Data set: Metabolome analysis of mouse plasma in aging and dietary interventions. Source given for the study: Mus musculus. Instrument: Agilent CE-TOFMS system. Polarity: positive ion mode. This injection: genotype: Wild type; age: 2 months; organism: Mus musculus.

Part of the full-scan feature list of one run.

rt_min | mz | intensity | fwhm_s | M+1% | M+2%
41.73 | 66.212 | 9.6e3 | 5 | - | -
41.76 | 425.213 | 6.6e3 | 13 | - | -
41.77 | 135.023 | 2.7e3 | 11 | - | -
41.83 | 66.841 | 3.4e3 | 7 | - | -
41.85 | 66.029 | 8.8e3 | 7 | - | -
41.85 | 68.022 | 3.6e3 | 5 | - | -
41.87 | 151.095 | 3.9e3 | 23 | - | -
41.87 | 64.019 | 3.3e3 | 9 | - | -
41.89 | 87.080 | 2.6e3 | 9 | - | -
41.91 | 66.639 | 4.4e3 | 5 | - | -
41.92 | 297.245 | 2.6e3 | 13 | - | -
41.93 | 67.021 | 3.3e3 | 3 | - | -
41.95 | 66.230 | 8.2e3 | 8 | - | -
41.96 | 65.818 | 1.2e4 | 6 | - | -
41.96 | 425.219 | 6.7e3 | 10 | - | -
41.96 | 68.019 | 3.8e3 | 3 | - | -
41.97 | 97.171 | 6.1e3 | 117 | - | -
41.97 | 97.203 | 3.7e3 | 13 | - | -
41.97 | 135.027 | 2.6e3 | 6 | - | -
41.98 | 116.986 | 5.0e3 | 7 | - | -
42.01 | 116.996 | 4.6e3 | 5 | - | -
42.01 | 67.219 | 2.9e3 | 4 | - | -
42.04 | 66.024 | 8.7e3 | 6 | - | -
42.04 | 66.785 | 4.0e3 | 6 | - | -
42.04 | 67.266 | 2.8e3 | 7 | - | -
42.06 | 65.921 | 1.0e4 | 10 | - | -
42.06 | 107.072 | 4.1e3 | 13 | - | -
42.07 | 66.361 | 6.3e3 | 5 | - | -
42.11 | 116.996 | 5.1e3 | 5 | - | -
42.11 | 64.019 | 3.2e3 | 7 | - | -
42.11 | 135.027 | 2.9e3 | 8 | - | -
42.13 | 425.213 | 6.7e3 | 10 | - | -
42.13 | 151.095 | 4.2e3 | 31 | - | -
42.15 | 66.681 | 4.5e3 | 5 | - | -
42.15 | 125.039 | 2.8e3 | 113 | - | -
42.15 | 297.246 | 2.6e3 | 11 | - | -
42.17 | 135.023 | 2.9e3 | 6 | - | -
42.18 | 162.991 | 4.8e3 | 5 | - | -
42.18 | 84.962 | 2.9e3 | 17 | - | -
42.18 | 67.275 | 2.7e3 | 5 | - | -
